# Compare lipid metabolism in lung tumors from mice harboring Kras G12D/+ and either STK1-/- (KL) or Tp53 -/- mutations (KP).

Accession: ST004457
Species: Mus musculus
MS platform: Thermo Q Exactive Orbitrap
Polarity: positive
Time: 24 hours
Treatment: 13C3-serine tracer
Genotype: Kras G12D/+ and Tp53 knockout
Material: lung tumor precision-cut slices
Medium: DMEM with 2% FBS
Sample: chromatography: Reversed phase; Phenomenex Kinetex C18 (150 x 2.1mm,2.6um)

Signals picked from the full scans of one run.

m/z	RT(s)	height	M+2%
258.110	92	2.0e8	1
299.009	105	9.3e6	-
260.928	107	8.8e6	-
280.092	108	1.4e8	-
296.066	108	1.1e8	-
281.095	110	1.2e7	-
297.069	110	9.1e6	-
298.064	110	7.8e6	-
537.195	110	1.7e7	-
433.004	110	1.6e7	2
515.007	110	1.2e7	3
268.998	114	5.1e7	1
362.095	114	1.1e7	-
351.001	115	8.0e6	-
284.972	118	1.7e7	1
282.146	236	7.7e6	8
266.173	237	6.7e7	-
267.175	242	9.9e6	-
331.205	267	1.9e7	4
268.188	273	8.0e6	-
425.337	279	8.2e6	3
254.211	282	1.2e7	1
294.204	282	1.1e7	1
439.353	287	2.0e7	3
479.345	287	9.3e6	4
282.204	288	3.5e7	1
453.368	295	3.1e7	4
493.361	295	1.5e7	4
378.212	304	1.1e7	2
325.285	313	1.4e7	2
365.277	337	1.3e7	-
343.295	339	1.7e8	2
594.160	340	8.2e6	7
301.285	351	3.1e7	1
285.290	355	7.9e6	2
275.258	356	9.1e6	1
468.389	357	9.2e6	4
504.320	357	8.4e6	5
460.293	358	1.3e7	4
319.284	358	1.3e7	2
336.310	358	1.3e7	2
380.337	358	1.1e7	2
424.363	358	1.0e7	3
416.267	358	9.2e6	4
399.250	373	6.1e7	3
267.172	373	2.1e7	1
372.310	376	3.2e7	2
468.308	378	2.3e7	3
371.327	383	9.2e7	2
268.263	383	1.0e7	2
416.337	388	9.8e6	3
468.308	388	6.1e7	4
555.292	390	9.6e6	5
372.346	391	8.2e6	3
398.326	393	2.4e7	3
392.313	397	1.2e7	3
352.321	398	1.6e7	-
332.331	398	9.7e6	3
329.316	400	1.8e7	2
494.324	404	5.6e7	4
372.347	404	1.4e7	3
394.329	404	8.0e6	2
370.331	406	2.3e7	2
424.342	410	3.4e7	4
520.339	411	3.1e7	5
568.339	412	7.5e6	5
544.339	412	2.3e7	5
448.342	412	9.0e6	4
487.355	413	2.1e7	3
502.293	417	1.9e7	6
326.378	420	7.6e6	2
520.339	421	6.5e7	5
568.339	421	2.0e7	6
542.321	421	8.2e6	-
544.339	422	4.9e7	5
390.297	424	9.7e6	3
368.315	426	4.7e7	3
350.305	426	1.3e7	-
400.342	426	2.9e8	3
526.292	426	1.9e7	7
478.292	426	1.4e7	5
502.292	427	4.3e7	5
496.339	428	1.9e8	4
518.321	428	1.4e7	3
454.292	434	1.1e7	5
346.274	435	1.1e7	2
399.358	436	8.1e6	3
583.324	437	1.7e7	6
601.334	437	8.9e6	6
526.313	439	8.2e6	-
496.340	440	6.5e8	5
426.357	443	7.8e7	4
518.321	443	4.3e7	4
522.355	443	1.4e7	5
336.326	445	5.1e7	3
454.292	446	6.5e7	6
352.321	454	1.6e8	3
374.302	454	2.0e7	3
522.355	455	4.3e7	5
340.321	455	2.9e7	2
480.308	460	2.3e7	5
650.439	461	8.1e6	-
420.332	461	3.4e7	3
452.373	461	1.2e7	4
502.326	468	1.4e7	3
480.345	468	8.3e7	-
515.386	469	3.7e7	5
482.359	469	3.3e7	4
438.298	475	1.2e8	2
440.312	475	1.9e7	4
473.340	475	1.4e7	3
338.341	479	1.0e7	3
524.372	485	1.4e7	5
637.306	487	1.2e7	7
654.332	487	9.6e6	7
524.371	499	1.1e8	5
546.353	499	1.6e7	4
518.369	505	1.2e7	6
508.376	527	8.2e6	3
543.418	528	2.3e7	5
771.645	538	2.2e8	14
793.626	538	8.6e7	13
771.645	554	4.4e8	14
793.626	554	1.1e8	14
619.613	567	1.7e7	9
510.451	605	1.3e7	6
657.234	606	9.5e6	7
623.644	611	1.3e7	9
844.738	613	3.3e7	18
894.754	613	2.6e7	20
820.738	613	2.1e7	-
968.769	613	1.3e7	26
606.449	613	9.4e6	7
649.660	614	8.3e6	9
697.657	618	5.1e7	12
675.676	618	1.1e9	12
884.543	620	1.3e7	-
849.505	621	1.2e7	16
650.475	621	2.4e7	8
536.467	621	7.9e6	6
801.506	623	1.1e7	13
836.543	624	8.3e6	15
632.464	628	1.7e7	8
597.487	628	1.1e7	8
573.487	628	1.8e7	8
762.527	628	9.2e6	9
523.472	633	6.1e7	6
712.512	633	1.4e7	9
695.485	633	9.9e6	9
777.506	635	7.5e6	7
735.564	637	2.0e7	11
812.543	637	7.6e6	13
788.543	638	2.1e7	9
771.516	638	1.0e7	10
676.490	640	2.9e7	8
549.487	642	1.6e8	8
738.527	642	4.9e7	10
845.741	642	3.4e7	-
721.500	642	3.1e7	10
803.521	642	9.3e6	11
623.503	642	1.5e8	11
883.532	642	7.4e7	16
968.769	642	2.4e7	-
900.558	643	1.2e8	16
750.563	644	1.2e7	12
600.506	644	8.9e7	-
835.532	644	7.1e7	13
852.559	645	6.4e7	13
844.738	645	5.7e7	-
675.676	645	1.7e7	-
599.503	646	2.0e8	-
876.559	646	1.1e8	-
859.532	646	9.3e7	-
601.509	646	1.9e7	2
726.506	646	1.4e7	10
894.754	646	6.9e7	20
702.506	646	4.8e7	9
969.773	646	1.8e7	13
846.744	646	9.9e6	-
512.467	647	1.2e7	7
812.543	648	6.6e7	13
722.532	648	3.4e7	9
795.516	648	2.9e7	12
717.553	650	1.2e7	10
575.503	650	4.0e8	9
764.543	650	1.8e8	12
788.543	650	5.6e7	12
771.516	650	3.1e7	11
1518.026	650	7.6e6	46
747.517	651	1.1e8	11
1494.026	651	1.4e7	51
625.518	653	5.6e7	10
902.574	653	4.3e7	15
608.464	653	4.1e7	6
885.548	653	2.9e7	14
750.564	653	1.2e7	10
1227.757	655	2.1e7	31
649.518	655	7.8e6	-
675.543	656	4.3e7	15
634.480	656	1.9e7	-
878.575	657	2.8e7	15
861.548	657	2.3e7	13
568.534	657	1.0e7	8
601.518	657	1.1e8	9
790.558	657	3.7e7	11
814.558	657	2.3e7	12
679.706	657	2.2e7	10
773.532	657	1.9e7	9
797.532	657	1.1e7	10
780.538	660	3.4e7	10
869.553	660	2.7e7	14
609.523	660	2.3e7	9
1356.005	660	1.7e7	36
700.488	660	9.8e6	-
678.506	661	1.0e9	9
855.652	661	1.2e7	15
613.518	661	9.8e6	11
845.553	661	2.3e7	13
585.524	661	2.0e7	9
752.521	661	1.3e7	11
1401.016	663	1.3e7	37
551.503	664	3.0e8	7
740.543	664	8.5e7	10
723.516	664	5.1e7	9
1446.026	664	7.6e6	40
854.574	665	3.6e7	12
837.548	665	3.8e7	13
701.559	666	3.4e8	10
710.614	667	8.6e7	9
871.569	667	8.2e6	15
577.518	669	4.5e8	9
1498.057	669	1.4e7	44
766.558	670	1.5e8	11
749.532	670	8.4e7	11
1453.047	670	1.9e7	42
806.553	671	2.5e7	-
704.522	671	9.5e8	10
651.534	672	8.1e7	11
928.590	672	6.8e7	16
911.563	672	3.8e7	17
762.527	672	1.6e7	20
774.563	673	8.0e6	8
924.801	673	2.1e7	-
830.553	673	7.6e6	-
627.534	674	3.9e8	10
904.590	674	2.5e8	16
887.564	674	1.9e8	14
880.590	674	5.5e7	14
863.564	674	5.0e7	13
603.534	674	1.5e8	9
689.559	674	8.2e7	10
728.522	675	1.4e8	-
1774.121	675	1.0e7	57
693.600	676	1.2e7	11
719.569	677	1.0e8	9
900.801	677	3.1e7	-
925.804	677	1.4e7	-
928.832	677	7.7e6	-
778.537	677	1.2e8	13
839.553	678	3.0e7	-
840.574	678	9.2e6	-
692.522	679	1.2e8	9
836.543	679	4.9e7	30
862.624	679	9.3e6	18
815.553	680	3.0e7	-
789.546	680	3.0e7	-
754.537	680	2.3e8	11
792.574	680	3.4e7	13
791.553	680	1.8e7	-
816.574	680	1.7e7	12
531.407	680	7.7e6	5
775.548	681	1.9e7	-
799.548	681	8.5e6	11
812.543	681	1.1e8	18
788.543	681	5.0e7	-
930.606	681	1.3e7	17
716.522	681	1.3e7	-
816.556	681	1.2e7	-
662.511	681	8.3e6	-
913.579	681	7.8e6	21
730.538	682	1.0e9	11
653.550	682	1.6e7	11
790.549	682	1.1e7	-
1460.068	682	1.4e7	45
750.564	683	2.6e7	9
664.527	683	2.2e7	8
688.491	684	1.7e7	10
712.491	684	1.3e7	10
596.566	685	1.5e7	8
820.738	686	1.6e8	16
804.553	686	1.1e8	13
629.550	686	7.9e7	10
889.580	686	3.6e7	15
808.569	686	1.8e7	12
906.606	687	4.7e7	14
718.538	688	1.1e8	10
723.569	688	4.6e7	10
762.506	688	1.5e7	16
756.553	688	4.1e8	12
780.553	688	2.1e8	13
721.585	688	9.5e6	-
878.568	689	1.1e7	14
1512.098	689	7.5e6	-
739.509	690	1.3e7	-
636.496	690	8.7e6	8
1459.121	691	3.0e7	46
1483.121	691	1.2e7	43
1433.105	691	7.9e6	43
703.575	691	2.2e9	15
1406.142	691	8.2e7	46
725.555	691	1.2e7	14
854.568	692	2.3e7	17
714.505	692	1.8e7	13
579.534	692	1.1e7	7
1409.105	693	1.1e8	41
1462.084	693	2.1e7	-
700.573	693	1.6e7	22
1486.084	694	2.3e7	-
830.569	694	3.7e7	17
1412.068	695	4.4e8	40
1536.100	695	9.0e6	-
706.538	695	3.4e9	10
728.519	695	1.7e7	-
768.553	697	1.5e7	13
1512.100	697	1.4e7	-
655.565	697	1.3e7	9
738.506	698	2.5e7	-
814.559	698	8.7e6	-
1496.091	698	8.3e6	59
932.621	698	8.0e6	22
806.569	699	9.6e7	14
744.553	699	3.6e7	10
1488.099	699	2.3e7	44
788.522	699	1.2e7	-
794.590	699	9.9e6	14
664.491	699	9.8e6	-
605.550	699	3.8e7	9
782.569	700	2.1e8	12
790.558	700	2.0e8	16
738.646	700	2.4e7	9
793.568	700	2.7e7	12
729.591	700	2.2e7	9
696.496	700	1.6e7	10
525.537	700	1.3e7	-
1438.084	701	9.4e7	37
764.521	701	2.4e7	13
740.521	701	1.6e7	14
740.557	701	1.0e7	13
543.547	701	8.8e6	-
1522.105	702	1.3e7	44
1437.136	704	1.6e7	49
1464.099	704	4.9e8	42
754.535	704	1.7e7	-
705.590	705	1.6e8	28
732.553	706	4.4e9	11
1422.052	706	1.1e7	43
690.506	707	6.5e7	11
900.801	707	1.3e7	21
806.569	709	1.3e9	15
1538.115	709	9.2e7	-
870.754	709	1.6e7	25
717.590	709	1.5e7	13
1612.131	709	2.8e7	56
1452.099	710	9.7e6	49
1514.115	710	5.2e7	-
1588.130	710	5.1e7	56
1526.115	710	1.2e7	43
720.553	711	2.2e8	10
1490.115	711	3.7e7	44
782.568	711	1.5e9	-
764.521	711	1.3e8	16
1564.130	711	1.0e8	51
1502.115	711	2.0e7	49
785.577	712	3.8e7	-
1478.115	712	2.4e7	41
1546.082	712	1.3e7	51
1540.130	712	1.9e8	50
1472.106	712	8.7e6	-
758.569	714	2.4e9	12
1516.130	714	2.0e8	46
690.542	714	8.3e7	-
1522.083	714	2.3e7	60
1448.105	714	1.7e7	-
1498.084	715	4.4e7	50
722.511	715	2.7e7	-
1450.118	715	1.5e7	-
740.522	716	3.4e8	-
1474.081	716	2.1e7	49
832.584	716	3.1e7	18
1456.037	716	1.7e7	42
1480.036	716	1.2e7	55
743.531	716	9.4e6	-
716.522	717	2.8e8	11
1451.123	717	1.1e7	18
692.558	717	1.3e8	10
790.537	718	4.7e7	16
792.589	718	9.3e6	22
1504.131	718	8.2e6	-
808.584	719	3.4e8	15
751.600	719	3.6e7	14
